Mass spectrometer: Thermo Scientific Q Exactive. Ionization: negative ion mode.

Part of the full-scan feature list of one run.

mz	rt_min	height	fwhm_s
199.954	2.53	6.1e4	38
72.993	2.53	5.7e4	49
180.859	2.53	4.5e4	7
199.964	2.53	4.0e4	3
231.992	2.53	3.8e4	4
277.941	2.53	3.5e4	37
106.981	2.53	3.4e4	5
252.942	2.54	2.9e5	5
167.837	2.54	2.5e5	3
150.056	2.54	2.1e5	19
197.958	2.54	1.7e5	38
319.140	2.54	1.2e5	5
254.939	2.54	1.1e5	5
112.999	2.54	9.8e4	31
257.819	2.54	9.6e4	4
255.822	2.54	9.4e4	4
139.985	2.54	9.3e4	9
278.938	2.54	7.4e4	37
132.886	2.54	7.3e4	5
251.945	2.54	6.7e4	4
149.024	2.54	6.2e4	148
468.217	2.54	5.8e4	4
169.070	2.54	5.3e4	14
132.946	2.54	4.5e4	8
176.981	2.54	4.2e4	18
234.931	2.54	4.2e4	8
200.951	2.54	4.2e4	37
159.939	2.54	4.1e4	4
96.960	2.54	3.8e4	7
131.014	2.54	3.5e4	2
210.931	2.54	3.2e4	7
192.958	2.55	1.5e5	44
77.015	2.55	6.3e4	31
194.906	2.55	5.8e4	3
329.923	2.55	4.5e4	5
294.993	2.55	4.4e4	4
276.932	2.55	4.3e4	8
356.915	2.55	4.2e4	11
130.996	2.56	2.7e5	5
166.835	2.56	2.2e5	5
164.838	2.56	1.9e5	5
330.919	2.56	1.6e5	8
166.836	2.56	1.5e5	6
94.965	2.56	1.4e5	17
93.035	2.56	1.3e5	16
159.905	2.56	1.3e5	4
122.976	2.56	1.2e5	6
152.884	2.56	7.3e4	11
258.921	2.56	6.6e4	6
230.997	2.56	4.3e4	4
276.978	2.56	4.1e4	4
132.993	2.56	3.8e4	6
112.015	2.56	3.4e4	32
223.029	2.57	3.6e5	5
225.026	2.57	3.6e5	5
126.905	2.57	2.8e5	4
307.112	2.57	1.9e5	4
140.964	2.57	1.5e5	2
281.036	2.57	1.5e5	5
130.957	2.57	1.1e5	36
321.081	2.57	1.1e5	4
79.957	2.57	1.0e5	9
243.062	2.57	9.8e4	7
204.043	2.57	8.7e4	7
261.055	2.57	8.1e4	5
168.832	2.57	7.9e4	5
319.056	2.57	5.8e4	5
218.965	2.57	4.8e4	10
248.973	2.57	4.3e4	14
428.186	2.57	3.6e4	3
262.003	2.57	3.4e4	5
138.971	2.57	3.3e4	4
186.958	2.57	3.2e4	4
98.967	2.58	3.5e5	9
112.988	2.58	2.3e5	9
280.076	2.58	1.8e5	4
243.103	2.58	1.5e5	4
213.052	2.58	1.1e5	10
119.976	2.58	1.0e5	5
97.965	2.58	8.6e4	5
150.887	2.58	7.6e4	10
282.073	2.58	6.7e4	5
186.925	2.58	5.6e4	2
138.056	2.58	5.5e4	14
223.997	2.58	5.4e4	5
130.992	2.58	5.1e4	5
165.981	2.58	4.8e4	5
317.059	2.58	4.5e4	4
191.859	2.58	4.4e4	6
252.045	2.58	4.0e4	4
229.108	2.58	4.0e4	8
155.046	2.58	3.9e4	6
215.037	2.58	3.6e4	5
178.018	2.58	3.5e4	4
206.040	2.58	3.4e4	5
215.104	2.58	3.3e4	3
349.187	2.58	3.2e4	8
119.947	2.59	3.3e5	17
99.009	2.59	2.8e5	7
124.988	2.59	2.6e5	8
146.082	2.59	2.5e5	4
166.051	2.59	1.7e5	14
111.009	2.59	1.7e5	8
158.847	2.59	1.4e5	9
145.014	2.59	1.1e5	8
121.944	2.59	1.1e5	20
417.322	2.59	1.0e5	21
171.831	2.59	9.5e4	6
326.111	2.59	8.9e4	10
189.861	2.59	7.5e4	6
250.048	2.59	5.8e4	5
219.101	2.59	4.9e4	11
201.088	2.59	4.9e4	7
228.026	2.59	4.3e4	20
195.087	2.59	3.6e4	13
246.913	2.59	3.6e4	5
203.056	2.59	3.3e4	10
193.815	2.60	2.9e5	8
132.900	2.60	2.8e5	5
171.832	2.60	1.8e5	8
156.866	2.60	7.4e4	7
173.829	2.60	6.9e4	6
197.719	2.60	6.6e4	7
176.836	2.60	5.6e4	5
83.050	2.60	3.9e4	4
172.842	2.61	1.7e5	5
174.839	2.61	1.6e5	5
236.005	2.61	1.4e5	29
157.863	2.61	1.0e5	8
332.916	2.61	5.9e4	8
138.890	2.61	4.7e4	4
211.036	2.61	4.2e4	20
84.022	2.61	3.7e4	27
154.869	2.62	1.1e5	8
183.102	2.62	9.6e4	196
203.799	2.62	5.1e4	8
155.108	2.62	3.6e4	25
140.994	2.63	1.5e5	15
196.811	2.63	1.1e5	8
151.874	2.63	4.5e4	7
144.992	2.63	3.7e4	59
118.030	2.63	3.5e4	30
210.842	2.64	5.0e4	9
177.845	2.64	3.9e4	9
381.124	2.64	3.4e4	10
268.801	2.65	7.7e4	9
583.203	2.65	6.0e4	15
266.804	2.65	5.4e4	9
242.042	2.65	4.0e4	21
139.998	2.66	7.4e4	15
270.798	2.66	5.9e4	9
179.842	2.66	3.9e4	10
141.995	2.66	3.5e4	8
140.963	2.67	2.8e5	17
141.071	2.67	1.5e5	5
582.199	2.68	1.6e5	15
187.861	2.68	6.9e4	17
193.013	2.68	4.3e4	11
83.050	2.68	3.4e4	8
234.976	2.69	7.3e4	30
80.965	2.69	6.4e4	10
114.031	2.69	5.7e4	10
189.858	2.69	4.0e4	17
220.032	2.69	3.5e4	11
141.070	2.70	2.6e5	4
91.031	2.70	4.8e4	4
110.976	2.71	3.6e4	11
126.905	2.72	3.5e5	9
186.104	2.73	2.3e5	181
127.001	2.73	1.9e5	25
111.020	2.74	3.2e5	23
155.010	2.74	3.0e5	8
121.073	2.75	3.7e4	4
91.029	2.76	4.7e4	12
179.038	2.77	1.1e5	16
218.208	2.77	5.8e4	4
164.140	2.77	4.8e4	4
164.984	2.77	3.8e4	19
162.042	2.78	6.7e4	10
115.021	2.78	5.7e4	13
100.004	2.78	5.5e4	44
187.042	2.78	3.6e4	8
219.077	2.79	7.5e4	17
133.031	2.79	6.6e4	10
203.023	2.80	5.3e4	26
103.025	2.80	4.5e4	12
171.027	2.80	3.5e4	10
222.937	2.80	3.5e4	13
139.015	2.80	3.4e4	30
78.919	2.80	3.3e4	19
127.997	2.81	5.2e4	25
121.072	2.81	4.6e4	53
139.020	2.81	3.7e4	26
177.092	2.81	3.7e4	31
165.038	2.83	1.1e5	17
223.020	2.84	3.2e5	21
299.006	2.84	4.6e4	19
314.946	2.84	3.9e4	24
83.050	2.84	3.7e4	10
199.134	2.85	5.5e4	184
157.077	2.85	3.7e4	20
132.819	2.85	3.7e4	23
98.949	2.85	3.3e4	13
137.991	2.86	4.9e4	15
158.989	2.86	4.3e4	27
218.000	2.87	1.2e5	5
130.040	2.87	1.2e5	5
164.004	2.87	9.5e4	6
159.939	2.87	4.5e4	12
143.021	2.88	2.2e5	27
138.988	2.88	1.6e5	17
158.939	2.88	9.6e4	17
204.970	2.88	5.3e4	10
164.042	2.88	5.2e4	19
305.023	2.88	5.0e4	17
120.987	2.88	4.6e4	23
104.021	2.89	3.3e5	18
88.040	2.89	1.9e5	17
160.935	2.89	1.2e5	15
143.991	2.89	8.9e4	14
300.106	2.89	8.7e4	8
157.871	2.89	8.2e4	21
181.009	2.89	6.4e4	12
159.869	2.89	5.9e4	19
222.030	2.89	5.2e4	14
154.947	2.89	5.1e4	13
140.994	2.89	5.0e4	2
246.075	2.90	2.2e5	12
157.872	2.90	1.3e5	20
218.206	2.90	1.2e5	4
182.922	2.90	1.0e5	14
164.139	2.90	1.0e5	14
246.981	2.90	7.6e4	12
254.851	2.90	5.8e4	4
437.214	2.90	5.6e4	8
221.800	2.90	4.9e4	14
229.144	2.90	3.6e4	22
232.975	2.90	3.2e4	19
138.860	2.91	1.5e5	21
174.992	2.91	7.3e4	25
295.050	2.91	5.9e4	10
165.068	2.91	4.1e4	9
202.026	2.92	4.6e4	26
132.917	2.92	4.1e4	18
125.036	2.92	3.8e4	57
218.001	2.93	1.1e5	7
133.051	2.93	6.5e4	30
165.056	2.93	5.4e4	47
255.981	2.93	5.2e4	5
224.803	2.93	4.9e4	15
215.051	2.93	4.3e4	12
275.150	2.93	3.4e4	22
153.092	2.93	3.4e4	19
303.029	2.93	3.3e4	6
141.071	2.94	2.4e5	8
218.207	2.94	1.1e5	9
181.966	2.94	1.0e5	5
216.088	2.94	7.6e4	13
143.916	2.94	7.5e4	22
220.110	2.94	4.8e4	12
169.050	2.94	4.4e4	56
184.919	2.94	4.1e4	12
180.923	2.95	2.9e5	15
136.862	2.95	2.0e5	29
322.069	2.95	8.3e4	7
283.972	2.95	8.2e4	6
335.171	2.95	4.5e4	15
331.176	2.95	4.2e4	25
191.092	2.95	4.1e4	20
285.086	2.95	4.0e4	13
105.955	2.95	3.8e4	11
347.171	2.95	3.8e4	13
197.082	2.95	3.7e4	54
254.015	2.96	3.5e5	19
122.033	2.96	2.8e5	186
116.051	2.96	8.9e4	8
349.187	2.96	4.8e4	9
130.059	2.96	4.7e4	45
158.061	2.96	4.2e4	9
156.005	2.96	3.8e4	15
80.917	2.96	3.4e4	24
315.181	2.96	3.3e4	11
140.963	2.96	2.0e5	5
141.070	2.96	1.9e5	6
253.031	2.96	1.1e5	21
322.077	2.96	1.1e5	6
177.077	2.96	9.9e4	19
343.118	2.96	8.6e4	5
136.040	2.96	7.1e4	124
418.000	2.96	6.3e4	5
123.858	2.96	4.5e4	16
310.996	2.96	3.7e4	4
118.066	2.96	3.7e4	12
531.084	2.96	3.3e4	3
216.099	2.97	2.4e5	3
236.974	2.97	7.3e4	6
83.001	2.97	6.9e4	18
456.202	2.97	6.7e4	6
182.920	2.97	3.7e4	19
102.020	2.98	1.0e5	40
144.045	2.98	9.5e4	22
131.054	2.98	5.5e4	12
147.049	2.98	4.3e4	5
223.798	2.98	3.9e4	17
156.067	2.98	3.8e4	32
124.905	2.98	3.4e4	28
384.088	2.99	1.7e5	14
167.021	2.99	1.3e5	11
144.067	2.99	7.6e4	13
268.997	2.99	7.0e4	7
163.061	2.99	4.2e4	15
273.000	3.00	4.3e4	16
139.051	3.00	4.2e4	23
173.956	3.00	3.9e4	13
120.038	3.00	3.6e4	14
212.023	3.00	3.4e4	3
200.020	3.01	8.1e4	7
215.104	3.01	6.5e4	8
201.088	3.01	4.5e4	9
271.119	3.01	4.4e4	43
257.139	3.01	4.2e4	30
170.046	3.01	4.1e4	8
113.036	3.01	4.0e4	40
206.010	3.02	3.1e5	14
165.040	3.02	1.8e5	7
349.080	3.02	1.6e5	8
145.070	3.02	1.5e5	3
74.024	3.02	1.5e5	31
319.094	3.02	1.4e5	13
237.207	3.02	1.3e5	4
265.083	3.02	1.3e5	8
181.014	3.02	1.2e5	7
239.095	3.02	1.1e5	8
181.029	3.02	1.1e5	8
221.067	3.02	9.8e4	9
217.108	3.02	9.6e4	21
227.937	3.02	9.4e4	7
149.045	3.02	8.7e4	9
180.981	3.02	8.2e4	6
229.108	3.02	6.4e4	15
235.082	3.02	6.2e4	12
125.097	3.02	5.5e4	70
279.094	3.02	5.4e4	6
196.073	3.02	5.3e4	8
179.035	3.02	5.0e4	12
273.098	3.02	4.7e4	13
206.049	3.02	4.0e4	3
188.064	3.02	3.5e4	8
219.087	3.03	2.1e5	10
108.029	3.03	1.7e5	11
113.025	3.03	1.3e5	54
179.056	3.03	1.1e5	9
133.014	3.03	7.5e4	14
97.029	3.03	6.9e4	78
247.082	3.03	6.8e4	10
250.068	3.03	5.9e4	7
141.092	3.03	5.1e4	18
215.129	3.03	4.9e4	13
475.190	3.03	4.8e4	4
167.002	3.03	4.3e4	6
164.000	3.03	3.6e4	7
248.023	3.03	3.6e4	6
113.989	3.03	3.2e4	32
171.066	3.04	2.6e5	13
125.004	3.04	1.7e5	9
231.087	3.04	1.6e5	18
127.077	3.04	1.4e5	11
173.057	3.04	1.3e5	10
201.040	3.04	1.0e5	6
199.038	3.04	9.8e4	9
201.113	3.04	9.4e4	15
229.072	3.04	6.0e4	11
149.061	3.04	5.2e4	96
215.067	3.04	5.1e4	9
130.998	3.04	4.0e4	8
187.097	3.05	3.7e5	12
252.055	3.05	2.8e5	7
201.077	3.05	2.3e5	15
360.071	3.05	2.0e5	6
202.072	3.05	1.9e5	9
144.030	3.05	1.7e5	11
278.070	3.05	1.7e5	8
350.109	3.05	1.6e5	9
217.072	3.05	1.4e5	11
191.056	3.05	1.4e5	11
184.958	3.05	1.1e5	9
263.113	3.05	1.0e5	8
238.088	3.05	9.7e4	6
177.040	3.05	8.5e4	22
173.093	3.05	8.5e4	9
213.077	3.05	8.2e4	27
249.098	3.05	8.1e4	6
220.028	3.05	7.8e4	8
116.044	3.05	7.2e4	47
231.081	3.05	6.5e4	6
100.040	3.05	6.3e4	9
230.103	3.05	5.6e4	13
209.012	3.05	5.6e4	5
247.119	3.05	5.2e4	18
276.055	3.05	5.1e4	8
